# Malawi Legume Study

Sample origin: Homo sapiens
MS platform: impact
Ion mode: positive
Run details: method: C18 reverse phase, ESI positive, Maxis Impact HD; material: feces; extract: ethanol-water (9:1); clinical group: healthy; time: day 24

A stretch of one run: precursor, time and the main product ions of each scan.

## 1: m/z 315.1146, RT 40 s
idx	MZ	INTENSITY
1	149.0595	10000
2	150.0580	1055
3	264.0508	879
4	257.1302	723
5	299.9631	684
6	303.1840	664
7	282.0687	645
8	310.9246	645
9	76.0745	566
10	296.1603	547
11	172.1080	527
12	227.1156	488
13	252.0768	488
14	252.9256	488
15	297.1068	488
16	105.0340	469
17	152.9536	469
18	207.0231	469
19	247.0547	469
20	249.9038	469
21	263.2063	449
22	101.0694	430
23	110.9789	410

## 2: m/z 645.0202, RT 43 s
idx	MZ	INTENSITY
1	645.0110	10000
2	440.7892	2113
3	507.6578	1999
4	348.9226	1942
5	419.8829	1885
6	470.9405	1828
7	506.9641	1828
8	642.1652	1771
9	267.0828	1714
10	483.5051	1714
11	477.1638	1656
12	442.4861	1542
13	334.0857	1485
14	458.9334	1485
15	546.9293	1485
16	464.0422	1428
17	472.8752	1428
18	386.9009	1371
19	350.9613	1257
20	403.0559	1257
21	465.9166	1257
22	530.4956	1257
23	527.9514	1199
24	347.1610	1142
25	446.8623	1142
26	451.0127	1142
27	473.9727	1142
28	622.0314	1142

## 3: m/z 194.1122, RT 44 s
idx	MZ	INTENSITY
1	135.0449	10000
2	150.0571	4534
3	98.9917	4268
4	136.0466	4268
5	120.0497	3734
6	149.0129	3734
7	179.0707	3468
8	130.0479	2666
9	136.0807	2666
10	150.0138	2666
11	157.0018	2534
12	165.9764	2267

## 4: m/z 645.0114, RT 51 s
idx	MZ	INTENSITY
1	514.7856	10000
2	567.8314	8751
3	528.1161	8502
4	503.2375	8000
5	464.5078	7751
6	182.9928	6751
7	304.1803	6502
8	637.8497	6502
9	568.8628	6249
10	292.9251	6000
11	464.9459	6000
12	561.4091	6000
13	547.6049	5751
14	245.9364	5502
15	519.0217	5502
16	324.8530	5249
17	555.1003	5249
18	571.4792	5249
19	181.1184	5000
20	359.0690	5000
21	581.3326	5000
22	519.8634	4751
23	557.8301	4751
24	623.0311	4751
25	513.1479	4500
26	140.0723	4251
27	272.0222	4251
28	442.3751	4000

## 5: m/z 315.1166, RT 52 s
idx	MZ	INTENSITY
1	149.0595	10000
2	253.9837	1079
3	105.0475	921
4	313.1473	921
5	292.0642	842
6	150.0571	816
7	273.0527	789
8	120.0586	763
9	142.9606	710
10	227.9117	684
11	178.0490	632
12	286.9998	632
13	137.0256	605
14	112.9916	579
15	176.9417	579
16	184.0529	579
17	196.9158	579
18	245.0762	579
19	208.0147	526
20	256.9919	526
21	105.0331	500
22	237.0011	500
23	304.1859	500
24	256.2299	474
25	266.9091	447
26	252.9645	421
27	290.0334	421

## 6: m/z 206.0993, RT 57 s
idx	MZ	INTENSITY
1	188.0706	10000
2	146.0600	2688
3	118.0665	1071
4	159.0888	865
5	189.0757	786
6	170.0616	740
7	144.0783	626
8	145.0889	547
9	170.0306	467
10	143.0721	456
11	130.0621	444

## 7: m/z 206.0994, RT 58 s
idx	MZ	INTENSITY
1	188.0702	10000
2	146.0595	3242
3	118.0646	1223
4	189.0712	1188
5	144.0814	1071
6	143.0732	714
7	206.1022	687
8	170.0598	527
9	142.0623	446
10	147.0667	428

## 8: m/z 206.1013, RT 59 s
idx	MZ	INTENSITY
1	188.0693	10000
2	146.0596	4402
3	118.0646	1985
4	144.0796	1917
5	159.0908	916
6	189.0745	865
7	147.0653	662
8	132.0835	585
9	143.0752	475

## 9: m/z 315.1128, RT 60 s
idx	MZ	INTENSITY
1	149.0600	10000
2	174.8983	1311
3	272.9147	1311
4	198.0143	1131
5	106.0371	848
6	176.0124	848
7	173.1386	823
8	87.1018	771
9	313.2032	771
10	175.0770	668
11	294.2086	668
12	241.9875	643
13	149.0243	617
14	233.0643	617
15	257.0278	617
16	150.0594	591
17	228.0608	565
18	249.0595	540
19	263.9028	540
20	279.9389	540
21	159.0261	463
22	176.9379	463
23	225.1439	463
24	155.9729	437
25	309.9142	437
26	311.0517	437
27	290.9775	411

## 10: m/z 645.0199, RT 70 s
idx	MZ	INTENSITY
1	509.4312	10000
2	641.5463	9770
3	324.8738	6978
4	456.0015	6743
5	386.9818	6513
6	395.8961	6279
7	409.9025	6279
8	467.0275	6279
9	564.0390	5814
10	201.0656	5350
11	338.8677	5350
12	596.9224	5350
13	164.0561	5115
14	574.7604	4653
15	248.9838	4420
16	450.0390	4420
17	502.8741	4420
18	528.1377	4420
19	591.9469	4420
20	586.7383	4186
21	622.0097	3954
22	453.1329	3721

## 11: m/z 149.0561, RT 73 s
idx	MZ	INTENSITY
1	149.0593	10000
2	105.0334	1714
3	122.0208	1686
4	128.0235	1180
5	121.0680	983
6	88.0147	927
7	145.0243	899
8	130.0495	843
9	145.9879	843
10	125.0025	787
11	119.0186	759
12	126.9993	703
13	146.0133	703
14	132.0015	646
15	107.0751	590
16	112.9511	506

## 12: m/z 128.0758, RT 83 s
idx	MZ	INTENSITY
1	100.0745	10000
2	86.9575	4682
3	83.0468	4042
4	108.9582	3618

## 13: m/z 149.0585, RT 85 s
idx	MZ	INTENSITY
1	149.0611	10000
2	105.0331	1262
3	137.0294	1093
4	131.9977	1068
5	123.9882	898
6	104.0148	728
7	88.0759	656
8	136.0311	656
9	97.0087	583
10	95.0516	534
11	99.0016	534
12	106.0259	486
13	132.0323	461
14	130.0022	413

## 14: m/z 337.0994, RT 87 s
idx	MZ	INTENSITY
1	337.1038	10000
2	206.1185	287
3	174.9939	280
4	297.9012	258
5	258.0214	250
6	210.0706	243
7	198.1020	236
8	257.9417	228
9	169.9876	221
10	295.0693	199
11	331.9703	199
12	115.0947	191
13	223.9924	191
14	250.8594	191
15	293.0348	191
16	321.1629	191
17	288.1094	177
18	207.1153	169
19	213.0242	169
20	206.0197	162
21	274.9138	162
22	331.1359	162
23	136.0801	155
24	157.1313	155
25	201.0070	155
26	212.0475	155
27	212.9437	155
28	220.1287	155

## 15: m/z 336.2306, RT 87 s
idx	MZ	INTENSITY
1	206.1168	10000
2	264.1859	5189
3	316.7401	4684
4	177.0396	4557
5	312.8938	4050
6	149.0668	3923
7	185.9815	3923
8	288.0323	3798
9	206.0765	3671
10	295.1481	3671
11	314.9123	3292
12	281.1388	3164
13	320.1190	3164
14	333.2017	3164
15	100.0765	3037
16	189.0027	3037
17	249.0971	3037
18	220.1411	2912
19	249.1440	2912
20	319.1868	2912
21	174.8725	2658
22	189.1833	2658
23	245.0261	2658
24	293.9500	2658
25	296.9510	2658
26	308.8122	2658
27	293.2838	2531
28	200.2232	2405

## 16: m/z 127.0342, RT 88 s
idx	MZ	INTENSITY
1	84.9611	10000
2	102.9718	2579
3	105.0230	2053
4	108.0424	2053
5	84.0481	1842
6	120.9800	1737
7	103.9712	1422
8	109.0308	1263
9	110.0591	1000

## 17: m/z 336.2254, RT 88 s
idx	MZ	INTENSITY
1	206.1174	10000
2	265.0234	4023
3	183.9984	3915
4	279.1312	3371
5	282.9630	3371
6	210.0293	3262
7	237.0323	3262
8	173.0113	3153
9	292.8907	2826
10	190.0632	2500
11	269.9939	2500
12	179.9855	2391
13	332.2204	2391
14	150.0645	2282
15	296.9136	2282
16	313.1998	2282
17	316.9616	2282
18	225.0345	2174
19	246.9845	2174
20	107.0483	2066
21	207.0801	2066
22	295.0107	1957
23	332.8397	1957
24	250.9272	1848
25	288.9456	1740

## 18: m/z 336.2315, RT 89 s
idx	MZ	INTENSITY
1	206.1178	10000
2	312.9176	1737
3	206.0811	1597
4	269.1093	1597
5	107.0510	1550
6	295.0676	1455
7	193.0401	1362
8	99.0905	1315
9	132.9826	1315
10	293.9018	1315
11	207.1154	1221
12	306.9778	1221
13	277.1881	1127
14	186.9862	1080
15	317.0314	1080
16	331.2139	1080
17	164.9829	1033
18	188.1750	1033
19	224.1978	1033
20	239.1133	1033
21	293.0212	1033
22	334.1319	1033
23	276.8537	986
24	230.9379	939
25	151.1000	892
26	208.1228	892
27	309.0256	892
28	247.9194	845

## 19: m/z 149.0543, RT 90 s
idx	MZ	INTENSITY
1	149.0578	10000
2	132.0083	1354
3	105.0353	1276
4	122.0288	938
5	102.0555	755
6	110.0103	729
7	125.0179	729
8	124.0140	677
9	104.0255	625
10	126.9975	625
11	146.0265	625
12	131.0683	521
13	130.0823	417

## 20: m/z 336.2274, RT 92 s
idx	MZ	INTENSITY
1	336.2261	10000
2	206.1188	7197
3	149.0675	709
4	275.0418	677
5	307.1581	646
6	243.0414	551
7	264.0269	536
8	150.0554	488
9	319.2133	488
10	161.0552	441
11	188.1761	441
12	206.0802	441
13	290.1594	441
14	243.0616	425
15	260.9645	410
16	274.0092	394
17	207.1272	362
18	328.4035	362
19	329.2002	362
20	297.9921	346
21	282.0273	331
22	214.1593	315
23	278.0504	315

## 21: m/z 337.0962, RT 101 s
idx	MZ	INTENSITY
1	206.1175	10000
2	207.1243	1635
3	151.0227	1284
4	207.0912	1245
5	333.9198	1207
6	330.8771	1168
7	249.0473	1129
8	277.1900	1089
9	282.0253	1089
10	178.9421	1012
11	260.9528	1012
12	287.9636	1012
13	248.0006	857
14	182.9618	817
15	275.2602	817
16	326.9180	817
17	132.9881	778
18	311.1874	778
19	316.8630	701
20	172.0290	623
21	250.0051	623
22	320.0974	623

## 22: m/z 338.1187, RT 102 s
idx	MZ	INTENSITY
1	336.2251	10000
2	206.1190	3660
3	282.0321	3381
4	248.2414	2324
5	117.1030	2042
6	279.1344	1971
7	156.0433	1691
8	217.0216	1691
9	314.9335	1550
10	317.0810	1550
11	195.0109	1479
12	220.0497	1479
13	232.8982	1479
14	289.9465	1479
15	311.0458	1479
16	209.0180	1409
17	254.8816	1409
18	95.0756	1268
19	238.0425	1268
20	312.9971	1268
21	315.8552	1268
22	271.0552	1197
23	332.2186	1197
24	253.0652	1127
25	268.9529	1127
26	300.9747	1127
27	335.1951	1127

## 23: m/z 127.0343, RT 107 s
idx	MZ	INTENSITY
1	102.9717	10000
2	84.9620	7048
3	114.0445	3442
4	97.9962	2869
5	111.0207	2541
6	103.9707	1721
7	109.0303	1475

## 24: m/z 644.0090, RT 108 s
idx	MZ	INTENSITY
1	644.0114	10000
2	631.9100	1401
3	539.1003	1146
4	470.3297	1115
5	390.8753	955
6	511.2814	955
7	516.7323	955
8	163.9553	923
9	217.0701	923
10	334.8893	860
11	336.1531	860
12	467.9351	860
13	255.9963	828
14	324.8017	828
15	368.8985	828
16	464.3835	828
17	261.1112	764
18	526.7812	764
19	598.4868	764
20	443.3170	701
21	455.3967	701
22	479.0466	701
23	337.1071	669
24	375.8487	669
25	350.9109	637
26	477.9807	637
27	490.9103	637
28	128.0697	605

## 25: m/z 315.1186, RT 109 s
idx	MZ	INTENSITY
1	149.0598	10000
2	228.9381	1021
3	281.1013	1021
4	291.0815	1021
5	222.8683	991
6	250.9380	991
7	150.0609	962
8	84.0821	904
9	149.0232	875
10	254.9825	875
11	245.0830	845
12	199.1510	816
13	215.1750	816
14	105.0318	787
15	213.1706	758
16	252.8909	758
17	268.0214	758
18	269.9318	758
19	273.0363	758
20	217.8623	729
21	307.8880	729
22	181.0538	699
23	210.9135	699
24	292.9355	699
25	159.0759	641
26	183.0331	612
27	267.2050	612
28	260.9200	583

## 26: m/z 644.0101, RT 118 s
idx	MZ	INTENSITY
1	644.0070	10000
2	513.3967	1331
3	417.9372	714
4	534.9224	714
5	441.5266	690
6	455.0378	690
7	501.3553	640
8	641.5048	616
9	361.9784	591
10	503.0172	591
11	596.9395	591
12	238.0496	566
13	501.9863	566
14	218.9993	542
15	638.0141	542
16	619.9291	493
17	555.0915	468
18	570.8931	468
19	189.0663	443
20	622.3585	443
21	369.0006	419
22	414.2398	419
23	523.4221	419
24	584.1176	419
25	86.0607	394
26	388.9941	394
27	579.9706	394
28	602.0038	394

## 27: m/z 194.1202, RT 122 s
idx	MZ	INTENSITY
1	194.1167	10000
2	183.0420	1559
3	135.0447	1361
4	135.0919	842
5	175.0075	743
6	185.0408	619
7	191.0222	594
8	117.0557	470
9	136.0453	470
10	118.9443	446

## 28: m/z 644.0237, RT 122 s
idx	MZ	INTENSITY
1	381.2027	10000
2	233.0124	7289
3	401.8561	7081
4	455.4089	7081
5	386.9002	6664
6	634.8257	6455
7	83.0244	6247
8	460.9576	6038
9	462.8625	6038
10	487.0905	5830
11	498.7912	5830
12	514.9697	5830
13	561.0854	5626
14	125.9843	5417
15	201.0871	5209
16	408.9464	5209
17	501.5776	5000
18	512.9841	5000
19	331.0586	4583
20	420.9595	4583
21	565.9938	4583
22	314.8469	4374
23	432.0443	4374
24	466.1019	4374
25	478.8910	4374
26	298.8687	4166
27	515.0372	4166
28	537.7517	4166

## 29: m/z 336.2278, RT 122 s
idx	MZ	INTENSITY
1	336.2233	10000
2	206.1207	3059
3	141.1443	2000
4	285.3112	1941
5	225.7445	1765
6	124.0421	1705
7	273.9277	1705
8	203.0540	1647
9	150.0538	1412
10	317.0138	1353
11	319.2078	1353
12	234.1200	1294
13	261.0259	1294
14	265.0293	1235
15	276.9669	1235
16	200.1372	1177
17	202.0354	1177
18	324.8605	1177
19	246.9142	1118
20	312.9367	1118
21	282.8733	941

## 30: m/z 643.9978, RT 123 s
idx	MZ	INTENSITY
1	498.0033	10000
2	345.3899	8236
3	287.0206	7452
4	233.0701	6865
5	537.0525	6667
6	324.3164	6274
7	467.1904	6274
8	222.9941	6080
9	322.0400	6080
10	462.4409	6080
11	589.3198	6080
12	422.2237	5489
13	571.5582	5296
14	115.0354	5097
15	236.8795	4903
16	435.5350	4903
17	496.8734	4903
18	183.0991	4707
19	509.6961	4707
20	472.7029	4511
21	447.8986	4314
22	527.2175	4314
23	308.9478	4118
24	441.8088	4118
25	641.5119	4118
26	344.0295	3922
27	489.9906	3922
28	513.4322	3922

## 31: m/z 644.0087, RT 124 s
idx	MZ	INTENSITY
1	644.0087	10000
2	575.0073	1428
3	314.1343	1055
4	533.1174	986
5	283.8458	952
6	537.4033	952
7	552.4747	884
8	337.1168	816
9	502.9161	816
10	539.4992	816
11	379.3758	782
12	386.9544	782
13	511.8335	782
14	598.1194	748
15	558.7732	714
16	641.0018	714
17	429.9493	681
18	474.5446	681
19	540.0001	681
20	622.0353	681
21	602.0264	646
22	355.9524	612
23	526.9495	612
24	367.9114	544
25	642.3148	544

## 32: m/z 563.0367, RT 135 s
idx	MZ	INTENSITY
1	293.0125	10000
2	311.0211	1598
3	294.0078	1455
4	295.0063	861
5	334.0564	758
6	363.0089	738
7	416.9804	676
8	291.0842	656
9	420.9374	656
10	544.2728	656
11	348.9927	574
12	504.3668	574
13	108.0453	533
14	481.4027	512
15	198.9647	492
16	303.0037	492
17	311.9771	492
18	504.4389	492
19	292.9745	471
20	310.0433	471
21	352.0549	471
22	494.3101	471
23	549.4825	471
24	101.0714	451
25	296.1252	451
26	305.1281	451
27	406.0190	451
28	427.7138	451

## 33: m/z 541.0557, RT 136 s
idx	MZ	INTENSITY
1	271.0320	10000
2	156.0129	2878
3	272.0360	1439
4	273.0294	1296
5	397.0591	755
6	157.0123	570
7	270.1468	499
8	297.0096	499
9	347.0934	442
10	437.0209	413

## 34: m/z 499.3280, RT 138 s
idx	MZ	INTENSITY
1	499.3249	10000
2	206.1175	8721
3	277.1854	4883
4	278.1998	2296
5	207.1193	1511
6	332.1986	1192
7	369.2366	1133
8	301.1664	988
9	412.2890	959
10	236.9306	930
11	348.0421	930
12	244.1245	872
13	278.1510	872
14	208.8731	843
15	282.1104	814
16	403.3163	814
17	225.1574	756
18	437.9745	727
19	472.2066	727
20	433.9110	698
21	496.2096	698
22	290.1396	668
23	325.0953	668
24	253.0952	640
25	293.0043	640
26	330.9416	640
27	446.6620	640
28	164.0719	610

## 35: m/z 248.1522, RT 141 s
idx	MZ	INTENSITY
1	225.0902	10000
2	155.1210	6030
3	248.1516	5859
4	229.2017	3286
5	226.0945	2742
6	107.0512	2629
7	146.0359	1315
8	197.1282	1143
9	161.9966	1115
10	240.1418	1115
11	179.0067	1086
12	112.0998	1028
13	225.8591	972
14	130.1453	886
15	210.0758	886
16	162.0366	829
17	206.1187	829
18	212.1755	800
19	120.0517	771
20	229.1370	771
21	192.8855	743
22	211.0937	743
23	241.1219	714
24	152.0834	685
25	201.0020	685
26	219.0177	685
27	228.0964	685
28	129.1367	657

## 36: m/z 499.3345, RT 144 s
idx	MZ	INTENSITY
1	496.3002	10000
2	499.3322	3418
3	497.2981	3386
4	467.2752	942
5	226.0964	692
6	422.2171	662
7	453.2496	631
8	225.0945	601
9	155.1206	451
10	277.1905	451
11	417.7207	421
12	495.2890	421

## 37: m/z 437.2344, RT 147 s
idx	MZ	INTENSITY
1	437.2373	10000
2	226.1228	756
3	425.4468	735
4	349.2299	693
5	351.0305	693
6	396.1823	693
7	146.0025	672
8	357.9837	630
9	363.9335	630
10	203.0208	609
11	410.7399	609
12	197.0322	588
13	364.9752	588
14	374.9789	567
15	405.2561	567
16	342.9359	546
17	417.7390	546
18	426.4728	546
19	201.0770	525
20	314.0325	525
21	220.1628	504
22	137.0584	483
23	328.2284	483
24	387.6577	483
25	410.0745	483
26	415.0568	483
27	416.2111	483
28	419.6628	462

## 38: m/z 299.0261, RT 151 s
idx	MZ	INTENSITY
1	299.0246	10000
2	184.0033	4414
3	148.0481	1482
4	110.0975	1235
5	197.0118	988
6	216.0888	988
7	268.0718	988
8	255.9526	895
9	195.0486	864
10	210.0351	833
11	254.9977	833
12	297.0124	833
13	129.1019	803
14	215.9070	803
15	255.2336	803
16	140.0638	771
17	246.9849	771
18	288.1814	771
19	104.0555	741
20	205.1962	741
21	111.8429	710
22	193.0059	679
23	237.9760	679
24	275.0146	679
25	99.0438	648
26	136.0424	648
27	143.1201	648
28	262.0908	617

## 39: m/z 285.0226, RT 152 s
idx	MZ	INTENSITY
1	156.0108	10000
2	108.0418	2966
3	157.0107	2267
4	158.0078	988
5	247.8185	988
6	155.9874	959
7	130.0145	930
8	211.0974	843
9	267.2044	843
10	212.9835	756
11	218.0487	756
12	153.1269	698
13	190.9922	698
14	275.0765	698
15	233.0752	668
16	230.9512	640
17	118.9233	610
18	173.0118	610
19	209.1824	610
20	239.0901	610
21	258.0773	610
22	119.0812	552
23	98.9839	523
24	196.9922	523
25	210.9927	465
26	264.0339	465

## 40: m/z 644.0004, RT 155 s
idx	MZ	INTENSITY
1	556.8904	10000
2	490.9070	9231
3	492.8846	9231
4	285.1180	8203
5	314.1563	8203
6	560.0125	8203
7	642.3608	7951
8	315.1146	7692
9	455.2679	7692
10	378.9332	7434
11	477.9460	7181
12	622.0291	7181
13	121.1052	6665
14	290.9252	6665
15	407.9773	6665
16	514.0633	6412
17	537.5154	6412
18	565.0555	6412
19	582.0270	6412
20	403.0084	5898
21	407.4930	5898
22	467.5396	5898
23	553.1253	5898
24	302.9881	5640
25	419.1334	5640
26	491.8500	5640
27	515.9146	5640
28	628.8594	5640

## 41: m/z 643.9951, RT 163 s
idx	MZ	INTENSITY
1	469.8905	10000
2	609.3267	6364
3	329.1585	6183
4	401.1363	6183
5	554.3369	6183
6	460.9651	5820
7	514.0503	5820
8	525.0100	5820
9	476.9780	5454
10	308.1744	5091
11	401.0441	5091
12	425.1871	5091
13	607.7026	4909
14	398.0669	4728
15	614.0640	4728
16	303.1130	4546
17	621.1050	4546
18	633.3300	4365
19	372.9521	4183
20	529.6322	4183
21	287.1799	3999
22	488.9028	3999
23	640.9711	3999
24	216.1015	3817
25	546.1649	3817
26	632.2297	3817
27	141.0678	3636
28	149.0579	3636

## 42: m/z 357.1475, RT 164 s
idx	MZ	INTENSITY
1	357.1425	10000
2	315.9377	557
3	188.0916	545
4	260.9322	472
5	339.1281	460
6	355.2781	448
7	129.0628	412
8	355.2129	412
9	293.9000	387
10	312.0046	387
11	308.8945	351
12	320.9581	351
13	321.8467	351
14	333.0361	351
15	179.0123	339
16	227.0870	315
17	249.0061	303
18	323.0949	303
19	243.9117	291
20	326.1594	291
21	228.9741	278
22	271.9877	266
23	124.0756	254
24	261.1129	254
25	173.1307	242
26	209.0788	242
27	213.1038	242
28	213.1214	242

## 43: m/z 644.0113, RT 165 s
idx	MZ	INTENSITY
1	644.0147	10000
2	162.9222	1329
3	382.9076	1136
4	310.9152	1080
5	453.8899	997
6	532.5272	997
7	273.0103	969
8	316.9867	942
9	541.1230	942
10	498.9024	886
11	442.2592	831
12	191.0698	803
13	338.0934	803
14	234.0792	776
15	459.0792	720
16	540.5277	720
17	642.3044	720
18	641.5025	693
19	542.9420	665
20	641.2993	665
21	174.0926	609
22	538.0084	609
23	277.9921	582
24	476.8329	582
25	499.1717	582
26	361.1247	554
27	420.8973	554
28	598.4475	554

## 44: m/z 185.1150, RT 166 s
idx	MZ	INTENSITY
1	185.1167	10000
2	116.0009	1510
3	135.9512	1038
4	98.9890	912
5	162.0041	849
6	163.0000	849
7	181.9522	818
8	163.1139	786
9	174.9812	786
10	117.9806	755
11	167.0770	723
12	161.0974	692
13	119.9828	660
14	123.0446	660
15	163.9536	660
16	144.0034	629
17	162.0337	629
18	180.0113	598
19	128.9509	566
20	141.9599	566
21	181.0126	503

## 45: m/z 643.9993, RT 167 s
idx	MZ	INTENSITY
1	337.1084	10000
2	403.4579	8940
3	381.9974	8509
4	489.2389	7871
5	530.6230	7022
6	352.9808	6810
7	395.1536	6810
8	419.1395	6810
9	335.1703	6595
10	397.2092	6595
11	602.0305	6384
12	383.1678	6168
13	468.9551	6168
14	473.0132	6168
15	638.9771	6168
16	516.8488	5957
17	400.1461	5746
18	269.9905	5530
19	460.9305	5530
20	576.4008	5530
21	233.0765	5319
22	540.8755	5319
23	509.9070	5108
24	576.5645	5108
25	457.3799	4892
26	589.0227	4892
27	642.4355	4892
28	200.1289	4681

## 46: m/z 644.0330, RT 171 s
idx	MZ	INTENSITY
1	427.5024	10000
2	210.1579	9028
3	164.0741	8052
4	471.3827	7806
5	444.2050	7566
6	564.7053	7320
7	311.9181	7075
8	418.0462	7075
9	631.1074	7075
10	404.9455	6830
11	464.1234	6830
12	508.2460	6830
13	340.0871	6589
14	370.9190	6589
15	499.4672	6589
16	310.0840	6344
17	347.9688	6344
18	428.9143	6344
19	353.9406	6099
20	409.9652	6099
21	623.3085	6099
22	264.1509	5854
23	449.0891	5854
24	525.1484	5854
25	604.9647	5854
26	622.0466	5854
27	638.8604	5854
28	125.0631	5613

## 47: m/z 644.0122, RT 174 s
idx	MZ	INTENSITY
1	644.0167	10000
2	532.2201	1181
3	574.7192	1050
4	459.0941	945
5	424.2677	866
6	457.9521	866
7	234.0907	814
8	163.0397	787
9	338.8987	787
10	443.2398	787
11	623.3245	787
12	625.5167	761
13	443.1703	735
14	535.7006	735
15	617.5134	735
16	231.0634	709
17	477.8737	682
18	511.0588	682
19	641.3232	682
20	215.0186	656
21	464.2468	630
22	473.0891	630
23	567.2226	604
24	625.2117	604
25	240.1155	577
26	638.3433	577
27	236.9085	551
28	243.9988	551

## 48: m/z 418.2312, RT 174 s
idx	MZ	INTENSITY
1	294.1608	10000
2	418.2336	8540
3	193.0952	1770
4	275.1407	1770
5	405.2145	1305
6	355.0412	1211
7	120.0754	1087
8	179.1424	1056
9	238.9923	1056
10	268.1173	1025
11	372.9257	994
12	287.9934	931
13	293.1436	931
14	318.0005	931
15	407.1731	931
16	268.9269	901
17	361.4101	901
18	88.0431	870
19	197.0819	870
20	302.0061	870
21	353.1028	870
22	382.0229	870
23	235.0136	839
24	224.8580	807
25	245.0823	807
26	342.1388	807
27	305.9876	776
28	349.1666	776

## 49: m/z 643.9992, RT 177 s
idx	MZ	INTENSITY
1	553.0239	10000
2	423.8239	8777
3	504.9518	8777
4	603.0723	8777
5	641.2876	8777
6	362.3992	8537
7	487.3110	8292
8	497.6935	8292
9	530.9252	8292
10	234.0088	7806
11	243.0514	7806
12	589.3685	7806
13	504.7002	7315
14	164.9917	7074
15	308.1123	7074
16	552.5015	7074
17	573.0562	7074
18	338.9760	6829
19	398.0243	6829
20	406.8603	6829
21	444.7245	6829
22	642.3160	6829
23	165.0918	6583
24	174.1426	6583
25	634.6924	6583
26	177.0161	6343
27	375.9125	6343
28	407.9333	6343

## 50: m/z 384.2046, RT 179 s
idx	MZ	INTENSITY
1	384.1996	10000
2	260.1261	4912
3	261.1328	2091
4	379.0543	1260
5	361.0266	1158
6	257.1642	881
7	344.8727	881
8	182.7792	756
9	258.9960	756
10	300.1618	756
11	124.0761	731
12	134.0995	731
13	97.0671	706
14	231.8985	706
15	250.0888	706
16	316.9706	706
17	350.1277	706
18	362.0257	706
19	259.1213	680
20	309.1638	680
21	226.1167	655
22	230.9810	655
23	232.9978	655
24	140.0743	630
25	189.0376	630
26	156.0680	605
27	215.0875	605
28	246.9184	605

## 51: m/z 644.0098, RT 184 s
idx	MZ	INTENSITY
1	644.0135	10000
2	309.6725	1481
3	277.1353	1382
4	531.6323	1250
5	568.7704	1250
6	368.2432	1184
7	135.1150	1053
8	412.7018	1053
9	622.0545	1053
10	318.8708	987
11	319.3364	987
12	448.1277	954
13	136.0708	921
14	389.0762	921
15	440.2148	921
16	530.3492	888
17	578.9781	888
18	629.1722	888
19	309.7648	855
20	373.9667	855
21	439.1797	855
22	456.2218	855
23	551.7663	855
24	237.1244	822
25	413.3801	822
26	424.0760	822
27	469.6751	822
28	265.1128	789
